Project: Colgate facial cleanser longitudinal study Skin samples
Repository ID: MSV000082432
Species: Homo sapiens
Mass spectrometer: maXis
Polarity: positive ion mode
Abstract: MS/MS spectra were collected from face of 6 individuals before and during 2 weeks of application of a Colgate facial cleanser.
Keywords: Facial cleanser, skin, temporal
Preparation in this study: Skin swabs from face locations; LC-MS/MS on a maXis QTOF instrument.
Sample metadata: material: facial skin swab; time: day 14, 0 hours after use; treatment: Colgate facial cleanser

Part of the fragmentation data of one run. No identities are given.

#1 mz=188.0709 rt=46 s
(86.096,5)|(121.953,7)|(132.106,6)|(142.978,4)|(143.117,9)|(144.087,7)|(145.928,4)|(146.062,16)|(146.962,6)|(167.058,6)|(170.058,4)|(171.061,5)|(181.951,9)|(188.074,100)

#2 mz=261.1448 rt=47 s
(132.104,25)|(159.086,11)|(169.127,11)|(197.127,13)|(218.090,10)|(242.149,14)|(243.135,42)|(243.162,9)|(243.205,11)|(244.132,9)|(246.121,13)|(261.148,100)

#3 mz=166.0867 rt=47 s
(84.963,12)|(120.083,21)|(125.987,8)|(143.996,6)|(166.090,100)

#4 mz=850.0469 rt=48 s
(164.025,5)|(228.916,5)|(236.963,7)|(245.939,12)|(319.940,14)|(359.943,5)|(448.052,6)|(472.939,5)|(563.961,9)|(655.989,7)|(675.972,10)|(807.997,100)|(809.008,33)|(850.046,55)

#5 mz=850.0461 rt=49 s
(299.927,7)|(388.983,5)|(389.995,5)|(452.947,4)|(470.952,5)|(543.958,5)|(563.982,5)|(655.982,10)|(675.981,20)|(695.998,7)|(807.999,100)|(809.016,23)|(812.201,5)|(850.051,44)

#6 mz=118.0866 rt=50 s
(117.060,17)|(118.063,20)|(118.087,100)

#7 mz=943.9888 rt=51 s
(233.094,2)|(364.986,2)|(425.949,4)|(465.241,5)|(565.938,2)|(599.064,5)|(676.368,4)|(700.226,4)|(721.179,2)|(744.996,3)|(810.931,4)|(828.643,2)|(890.233,4)|(943.990,100)

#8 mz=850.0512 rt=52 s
(227.924,5)|(237.943,7)|(245.945,9)|(319.939,5)|(324.931,5)|(451.949,5)|(543.956,8)|(563.963,5)|(635.974,5)|(655.972,7)|(675.976,20)|(808.004,100)|(808.995,18)|(850.045,65)

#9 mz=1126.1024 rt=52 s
(188.071,34)|(203.141,5)|(205.097,100)|(206.101,13)|(922.005,28)|(923.009,5)|(943.992,3)

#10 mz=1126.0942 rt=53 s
(146.062,3)|(159.090,5)|(188.070,67)|(189.073,5)|(203.140,6)|(205.098,100)|(206.097,9)|(210.115,4)|(657.996,4)|(790.002,6)|(922.004,33)|(923.018,6)|(924.023,3)

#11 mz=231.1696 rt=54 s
(212.109,5)|(231.170,100)

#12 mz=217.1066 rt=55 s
(157.088,16)|(183.098,14)|(190.001,9)|(193.014,11)|(200.067,11)|(215.253,11)|(217.104,100)

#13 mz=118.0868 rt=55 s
(117.551,5)|(118.083,100)|(118.129,24)

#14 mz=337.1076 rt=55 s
(124.163,4)|(138.061,11)|(147.069,14)|(267.884,9)|(274.122,19)|(289.981,12)|(291.193,10)|(318.008,12)|(320.249,6)|(333.170,19)|(335.214,15)|(337.107,100)

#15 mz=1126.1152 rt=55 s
(188.071,42)|(203.144,5)|(205.097,100)|(206.100,12)|(922.015,25)|(923.000,7)

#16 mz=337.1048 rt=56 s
(139.054,12)|(157.015,5)|(181.058,18)|(190.005,18)|(198.163,6)|(251.101,14)|(261.154,21)|(309.282,15)|(315.188,14)|(333.308,12)|(337.100,100)

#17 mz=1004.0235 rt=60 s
(83.021,13)|(405.891,9)|(430.246,10)|(531.199,9)|(561.405,6)|(575.980,5)|(674.802,5)|(738.887,7)|(789.984,28)|(819.225,9)|(872.008,7)|(943.986,100)|(944.979,39)|(945.057,21)

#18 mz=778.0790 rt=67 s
(227.083,19)|(298.171,13)|(317.944,10)|(369.040,10)|(409.921,12)|(429.948,29)|(469.971,12)|(506.030,10)|(508.931,10)|(522.393,15)|(541.995,14)|(562.002,10)|(693.996,100)|(736.048,19)

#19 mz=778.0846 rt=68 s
(225.943,16)|(227.078,19)|(277.931,18)|(303.084,15)|(311.186,13)|(315.950,15)|(335.259,15)|(339.222,13)|(450.936,13)|(522.951,20)|(693.990,100)|(694.985,20)|(736.072,16)|(778.087,27)

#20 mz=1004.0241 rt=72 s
(238.952,11)|(448.956,7)|(485.067,16)|(594.115,12)|(614.107,8)|(724.708,7)|(728.093,7)|(759.132,8)|(787.065,15)|(789.987,23)|(795.796,11)|(943.997,100)|(945.009,34)|(993.852,13)

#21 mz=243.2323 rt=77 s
(103.072,46)|(140.066,15)|(176.093,70)|(181.091,60)|(183.072,25)|(202.893,85)|(221.028,47)|(222.124,100)|(225.139,61)

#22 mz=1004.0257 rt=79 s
(205.106,12)|(243.084,12)|(444.008,9)|(469.116,9)|(501.153,10)|(516.149,10)|(548.988,9)|(677.055,11)|(695.148,11)|(698.147,14)|(770.986,10)|(943.990,100)|(944.391,10)|(944.993,19)

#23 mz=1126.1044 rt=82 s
(188.071,41)|(189.074,5)|(205.097,100)|(206.101,14)|(789.992,3)|(922.016,24)|(923.022,4)

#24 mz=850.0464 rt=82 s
(245.938,5)|(246.930,4)|(299.928,10)|(359.955,4)|(431.944,8)|(451.953,5)|(543.966,4)|(563.966,7)|(635.952,5)|(655.975,4)|(675.987,20)|(808.000,100)|(808.998,27)|(850.048,49)

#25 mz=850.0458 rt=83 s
(237.956,3)|(319.941,4)|(344.930,3)|(523.950,4)|(543.951,7)|(563.966,4)|(655.978,3)|(675.942,7)|(675.991,12)|(695.986,4)|(808.001,100)|(809.009,12)|(809.988,6)|(850.043,41)

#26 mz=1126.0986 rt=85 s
(159.090,5)|(188.070,39)|(189.076,4)|(205.098,100)|(206.102,11)|(922.008,22)|(923.024,5)

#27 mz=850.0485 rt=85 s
(256.964,3)|(293.863,4)|(299.928,8)|(308.023,3)|(309.940,3)|(318.949,3)|(338.938,4)|(543.966,4)|(675.978,14)|(806.915,3)|(808.005,100)|(809.007,17)|(810.004,5)|(850.055,28)

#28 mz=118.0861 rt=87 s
(99.950,19)|(118.086,100)

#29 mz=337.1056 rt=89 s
(192.066,17)|(192.107,22)|(235.163,17)|(251.072,14)|(263.130,17)|(280.890,19)|(285.105,13)|(303.177,24)|(313.205,25)|(319.134,24)|(332.916,5)|(335.219,24)|(337.107,100)

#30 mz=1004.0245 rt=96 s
(86.098,12)|(305.984,7)|(311.193,10)|(433.944,8)|(484.958,8)|(512.987,6)|(586.876,8)|(730.179,7)|(867.211,6)|(943.984,100)|(944.979,27)|(945.999,6)|(965.207,6)|(981.743,8)

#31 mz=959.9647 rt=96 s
(299.886,18)|(323.059,15)|(389.221,15)|(405.137,18)|(478.984,14)|(497.967,13)|(581.939,15)|(587.965,14)|(655.178,14)|(677.990,13)|(732.679,18)|(902.008,15)|(957.992,55)|(959.970,100)

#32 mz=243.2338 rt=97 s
(86.096,33)|(124.082,18)|(140.043,11)|(165.127,23)|(166.088,8)|(169.092,23)|(173.150,21)|(223.210,22)|(225.145,13)|(226.006,15)|(227.125,16)|(241.101,14)|(243.232,100)

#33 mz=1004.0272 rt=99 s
(84.081,8)|(265.070,9)|(323.983,12)|(370.156,9)|(413.137,7)|(418.956,7)|(483.499,11)|(677.972,7)|(714.111,7)|(733.205,7)|(789.988,8)|(826.558,8)|(943.999,100)|(945.001,29)

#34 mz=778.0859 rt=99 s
(244.928,18)|(297.936,14)|(308.362,11)|(317.941,16)|(325.213,15)|(413.012,13)|(434.919,12)|(511.977,13)|(579.239,18)|(658.772,15)|(693.987,100)|(695.008,22)|(736.025,25)|(778.078,30)

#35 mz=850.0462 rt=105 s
(227.931,6)|(243.944,3)|(297.938,5)|(339.942,5)|(340.928,4)|(431.938,3)|(451.957,7)|(543.970,9)|(583.979,4)|(655.988,3)|(675.986,14)|(808.006,100)|(809.000,10)|(850.045,40)

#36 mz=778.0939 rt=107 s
(225.929,24)|(252.983,27)|(325.839,26)|(335.957,25)|(389.934,23)|(409.945,33)|(449.949,28)|(527.382,26)|(562.019,30)|(569.031,24)|(694.002,100)|(694.993,49)|(737.036,25)|(778.098,72)

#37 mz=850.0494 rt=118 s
(245.938,5)|(248.919,5)|(288.000,3)|(299.931,5)|(431.948,3)|(471.965,3)|(523.940,5)|(564.967,3)|(675.981,11)|(781.617,3)|(808.002,100)|(808.995,15)|(810.013,4)|(850.043,53)

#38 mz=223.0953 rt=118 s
(95.082,11)|(223.096,100)

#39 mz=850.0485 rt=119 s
(227.928,3)|(471.969,3)|(567.326,4)|(655.986,6)|(675.969,6)|(675.990,6)|(808.000,100)|(808.405,3)|(809.003,14)|(809.996,4)|(850.042,48)

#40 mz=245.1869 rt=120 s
(85.034,15)|(132.029,41)|(228.128,8)|(229.077,13)|(235.055,14)|(243.230,10)|(245.188,100)

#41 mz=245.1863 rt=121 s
(86.097,100)|(125.065,16)|(132.025,40)|(132.103,20)|(156.070,19)|(185.083,20)|(200.126,19)|(201.071,18)|(213.120,27)|(219.746,5)

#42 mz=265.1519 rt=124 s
(122.027,20)|(137.131,16)|(144.097,22)|(165.090,27)|(166.087,17)|(205.080,23)|(205.118,15)|(209.085,12)|(241.119,17)|(248.100,18)|(265.150,100)

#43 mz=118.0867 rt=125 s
(117.977,12)|(118.011,9)|(118.087,100)|(118.171,8)

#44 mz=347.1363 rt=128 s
(83.090,7)|(99.052,8)|(153.056,10)|(170.056,10)|(180.081,8)|(185.083,100)|(186.084,14)|(214.113,13)|(229.113,10)|(270.190,7)|(303.193,6)|(304.086,6)|(329.183,6)|(345.189,7)

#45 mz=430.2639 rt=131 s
(133.059,16)|(139.048,25)|(157.133,15)|(185.124,47)|(227.174,15)|(229.113,25)|(246.146,100)|(248.141,15)|(260.089,16)|(298.218,77)|(385.082,14)|(385.180,16)|(414.218,14)|(430.264,93)

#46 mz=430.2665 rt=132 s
(86.094,19)|(157.140,22)|(174.092,18)|(185.134,27)|(199.178,15)|(237.087,13)|(246.142,100)|(247.140,23)|(298.213,38)|(350.178,19)|(355.204,17)|(368.161,18)|(412.237,15)|(430.271,44)

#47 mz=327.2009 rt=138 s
(133.087,64)|(161.092,12)|(169.133,19)|(177.112,15)|(227.093,34)|(230.214,14)|(235.028,20)|(250.068,13)|(283.165,15)|(285.277,12)|(305.048,15)|(317.204,25)|(325.271,13)|(327.205,100)

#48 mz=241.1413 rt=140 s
(99.041,30)|(107.087,42)|(141.101,27)|(144.061,6)|(167.131,7)|(177.132,23)|(181.087,25)|(181.171,37)|(183.145,39)|(200.199,39)|(223.206,100)|(241.141,87)

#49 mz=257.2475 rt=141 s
(95.084,24)|(103.078,29)|(109.099,20)|(111.081,23)|(169.148,14)|(183.154,30)|(196.147,22)|(215.203,5)|(220.215,12)|(221.214,15)|(225.169,18)|(237.226,16)|(238.233,43)|(257.251,100)

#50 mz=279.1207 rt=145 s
(86.100,44)|(120.047,35)|(120.082,100)|(149.025,49)|(153.155,36)|(161.095,36)|(175.104,34)|(185.086,34)|(219.109,38)|(221.026,40)|(235.091,38)|(243.124,62)|(261.130,36)|(279.117,65)

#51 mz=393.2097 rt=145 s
(136.071,8)|(140.070,8)|(150.021,7)|(184.077,13)|(193.049,9)|(196.099,9)|(197.084,9)|(211.140,5)|(262.133,8)|(320.995,7)|(346.239,7)|(347.193,8)|(370.205,12)|(393.212,100)

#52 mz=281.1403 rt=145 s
(87.105,63)|(129.100,61)|(135.114,74)|(151.045,79)|(173.142,81)|(191.173,60)|(195.179,100)|(199.169,76)|(205.189,83)|(233.141,53)|(234.170,57)|(237.223,76)|(247.245,71)|(279.163,84)

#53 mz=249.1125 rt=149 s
(109.026,13)|(160.998,17)|(171.118,14)|(204.072,17)|(231.105,22)|(233.121,8)|(241.036,18)|(249.116,100)

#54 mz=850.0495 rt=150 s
(200.959,4)|(246.920,4)|(480.999,4)|(503.949,5)|(523.960,4)|(543.975,5)|(563.963,4)|(575.198,4)|(583.970,5)|(659.378,5)|(675.982,9)|(808.003,100)|(808.996,11)|(850.058,37)

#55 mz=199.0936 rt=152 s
(138.102,15)|(141.057,12)|(145.019,21)|(155.082,15)|(176.008,13)|(181.083,16)|(199.092,100)

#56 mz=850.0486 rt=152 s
(236.957,5)|(299.930,10)|(338.923,5)|(386.150,5)|(414.963,5)|(523.966,6)|(543.958,8)|(563.971,5)|(584.963,6)|(675.981,23)|(676.983,8)|(808.000,100)|(809.010,15)|(850.053,49)

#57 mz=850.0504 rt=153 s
(227.925,5)|(248.916,7)|(299.926,9)|(318.937,5)|(320.913,5)|(373.059,6)|(431.958,5)|(451.953,7)|(471.948,6)|(675.978,16)|(808.000,100)|(809.012,21)|(810.001,8)|(850.045,54)

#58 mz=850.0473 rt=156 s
(123.043,6)|(226.912,8)|(319.935,9)|(368.978,6)|(543.969,13)|(592.004,6)|(605.215,8)|(655.981,7)|(657.975,7)|(675.988,15)|(808.002,100)|(809.001,30)|(810.005,6)|(850.053,59)

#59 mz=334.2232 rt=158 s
(110.073,14)|(149.053,15)|(181.049,23)|(181.131,15)|(196.077,21)|(215.130,42)|(216.134,20)|(246.193,18)|(251.066,16)|(285.289,22)|(304.130,16)|(305.093,31)|(316.172,14)|(334.220,100)

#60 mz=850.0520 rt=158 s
(213.044,5)|(245.945,5)|(299.930,8)|(359.951,6)|(472.954,6)|(523.954,9)|(543.965,9)|(551.232,5)|(675.980,16)|(676.973,5)|(808.001,100)|(808.997,13)|(809.979,6)|(850.053,33)

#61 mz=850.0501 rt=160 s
(145.029,4)|(215.972,4)|(227.927,5)|(245.934,8)|(289.147,6)|(299.931,7)|(411.952,4)|(543.959,5)|(583.962,5)|(655.963,12)|(675.959,7)|(807.996,100)|(809.002,25)|(850.045,34)

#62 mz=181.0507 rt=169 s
(138.033,11)|(141.959,11)|(154.062,9)|(159.976,7)|(181.052,100)

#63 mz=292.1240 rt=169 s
(96.007,20)|(122.027,62)|(153.093,19)|(159.107,27)|(171.103,21)|(171.137,29)|(179.072,26)|(204.079,21)|(209.125,26)|(235.114,15)|(274.110,54)|(276.148,16)|(288.213,18)|(292.122,100)

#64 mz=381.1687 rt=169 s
(120.081,76)|(129.108,55)|(141.074,77)|(153.045,75)|(185.024,53)|(231.101,57)|(233.123,64)|(237.001,86)|(241.082,67)|(257.104,63)|(296.154,53)|(363.154,100)|(365.205,47)|(379.245,51)

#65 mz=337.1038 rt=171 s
(101.032,11)|(136.075,11)|(177.106,13)|(219.158,11)|(239.162,14)|(249.113,12)|(264.124,12)|(291.172,14)|(305.098,14)|(307.087,11)|(309.174,11)|(324.998,13)|(331.216,14)|(337.108,100)

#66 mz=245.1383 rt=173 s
(83.089,11)|(125.099,7)|(125.132,1)|(166.083,8)|(171.104,9)|(174.096,7)|(189.108,10)|(190.117,4)|(191.120,8)|(193.117,6)|(211.130,5)|(227.136,10)|(230.143,8)|(245.141,100)

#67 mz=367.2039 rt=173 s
(165.051,39)|(203.084,43)|(203.102,40)|(221.113,53)|(226.073,38)|(235.110,38)|(236.140,91)|(241.071,47)|(251.087,42)|(323.133,48)|(327.107,43)|(335.138,37)|(365.064,40)|(365.196,100)

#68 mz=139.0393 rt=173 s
(111.080,8)|(121.028,79)|(139.040,100)

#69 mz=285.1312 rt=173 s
(95.084,8)|(113.096,12)|(127.107,6)|(129.057,7)|(215.056,7)|(215.099,7)|(224.090,7)|(243.231,7)|(249.145,6)|(262.253,7)|(265.139,7)|(267.165,6)|(283.156,13)|(285.132,100)

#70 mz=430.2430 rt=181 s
(98.056,8)|(123.121,15)|(133.100,12)|(159.058,17)|(173.131,9)|(216.126,24)|(217.124,9)|(227.083,10)|(255.081,8)|(319.104,11)|(339.049,9)|(373.183,9)|(428.190,8)|(430.243,100)

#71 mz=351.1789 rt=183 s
(159.090,20)|(167.074,47)|(170.064,20)|(189.066,21)|(191.007,27)|(205.082,28)|(212.104,21)|(228.018,24)|(233.057,22)|(251.167,22)|(310.083,24)|(319.088,21)|(335.140,31)|(351.181,100)

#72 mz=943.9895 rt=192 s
(113.057,22)|(141.089,22)|(263.156,19)|(308.074,22)|(316.093,17)|(323.130,21)|(343.071,23)|(375.101,16)|(377.121,16)|(380.180,16)|(445.045,21)|(639.196,16)|(777.116,22)|(943.989,100)

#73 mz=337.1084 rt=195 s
(99.044,32)|(130.119,22)|(151.076,22)|(158.971,22)|(163.041,24)|(176.065,28)|(197.139,30)|(201.128,20)|(222.081,30)|(231.145,19)|(233.085,26)|(319.148,20)|(335.140,29)|(337.108,100)

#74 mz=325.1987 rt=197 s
(76.036,18)|(98.978,16)|(117.093,17)|(155.106,17)|(181.051,74)|(227.154,20)|(229.112,15)|(261.145,16)|(268.027,17)|(285.283,16)|(301.077,27)|(304.000,17)|(323.144,17)|(325.195,100)

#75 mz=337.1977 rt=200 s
(151.100,13)|(161.097,11)|(169.059,14)|(177.106,12)|(181.079,16)|(234.081,16)|(249.121,14)|(254.092,13)|(277.090,13)|(277.143,13)|(294.118,12)|(301.180,15)|(335.179,28)|(337.199,100)

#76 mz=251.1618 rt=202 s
(121.098,6)|(197.213,7)|(245.115,9)|(245.976,12)|(251.160,100)

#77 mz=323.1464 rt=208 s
(137.095,8)|(140.982,9)|(143.106,22)|(151.096,9)|(207.100,9)|(231.154,11)|(232.042,12)|(247.234,12)|(262.187,8)|(265.138,11)|(283.253,12)|(289.069,9)|(294.178,9)|(323.151,100)

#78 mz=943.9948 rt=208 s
(283.159,10)|(304.112,10)|(311.088,13)|(315.084,10)|(325.106,13)|(356.159,11)|(369.218,16)|(389.094,14)|(442.200,13)|(469.287,12)|(551.284,10)|(702.231,13)|(708.133,12)|(943.983,100)

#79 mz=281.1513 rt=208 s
(111.083,70)|(150.102,89)|(163.114,87)|(164.008,69)|(167.036,70)|(173.141,100)|(181.049,90)|(187.108,99)|(205.198,90)|(223.102,85)|(245.048,76)|(263.129,82)|(263.158,86)|(279.153,69)

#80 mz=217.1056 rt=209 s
(109.063,20)|(173.082,21)|(195.019,23)|(217.104,100)

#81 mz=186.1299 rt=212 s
(97.100,61)|(121.104,36)|(139.113,80)|(163.114,100)|(179.984,46)|(181.125,70)|(186.134,35)

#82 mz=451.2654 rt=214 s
(107.048,12)|(165.088,14)|(191.145,15)|(277.100,13)|(289.140,12)|(333.199,13)|(367.014,11)|(389.293,14)|(393.223,11)|(433.259,12)|(442.232,17)|(449.212,17)|(449.242,27)|(451.268,100)

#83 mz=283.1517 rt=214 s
(107.050,32)|(153.128,21)|(179.104,20)|(185.152,32)|(225.225,76)|(227.206,18)|(229.125,36)|(243.241,42)|(247.235,23)|(253.080,19)|(264.159,18)|(265.144,49)|(281.171,29)|(283.150,100)

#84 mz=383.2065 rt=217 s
(97.068,25)|(112.054,25)|(125.057,24)|(125.097,26)|(179.133,31)|(217.084,29)|(290.205,40)|(330.217,28)|(351.204,28)|(359.108,26)|(364.253,28)|(381.181,56)|(381.241,37)|(383.201,100)

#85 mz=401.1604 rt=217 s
(131.068,32)|(136.075,47)|(161.054,33)|(167.071,95)|(208.096,28)|(217.086,60)|(248.083,28)|(263.114,29)|(315.078,28)|(331.110,33)|(367.217,41)|(383.153,61)|(399.185,42)|(401.164,100)

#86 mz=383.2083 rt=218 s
(123.042,36)|(179.105,20)|(221.151,19)|(247.171,15)|(248.097,18)|(267.154,18)|(283.104,16)|(290.211,16)|(308.217,42)|(339.168,17)|(348.178,17)|(381.156,19)|(381.192,18)|(383.206,100)

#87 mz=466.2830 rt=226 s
(91.046,24)|(110.105,19)|(200.039,20)|(209.099,19)|(211.142,21)|(222.117,19)|(223.165,24)|(251.122,32)|(290.172,19)|(329.199,30)|(375.106,20)|(449.220,19)|(464.259,28)|(466.287,100)

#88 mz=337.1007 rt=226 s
(110.071,16)|(202.064,19)|(231.054,16)|(281.082,15)|(283.017,9)|(295.115,16)|(299.208,25)|(301.206,14)|(303.170,18)|(312.177,7)|(319.171,9)|(334.242,10)|(335.148,17)|(335.185,100)

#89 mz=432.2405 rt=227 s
(169.098,21)|(171.098,20)|(175.105,21)|(193.134,22)|(209.136,24)|(220.105,21)|(232.123,21)|(240.100,23)|(293.206,22)|(304.116,26)|(368.249,36)|(414.235,29)|(430.253,26)|(432.235,100)

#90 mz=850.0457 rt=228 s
(167.938,4)|(227.930,6)|(246.926,6)|(299.930,6)|(328.978,4)|(359.947,6)|(385.126,6)|(388.986,5)|(471.968,8)|(675.972,11)|(696.001,7)|(808.000,100)|(809.012,16)|(850.047,33)

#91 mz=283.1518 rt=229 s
(81.073,11)|(119.085,13)|(121.103,11)|(127.156,19)|(205.128,16)|(219.094,16)|(223.101,11)|(243.238,22)|(247.157,10)|(247.238,19)|(262.245,11)|(265.250,14)|(281.181,10)|(283.153,100)
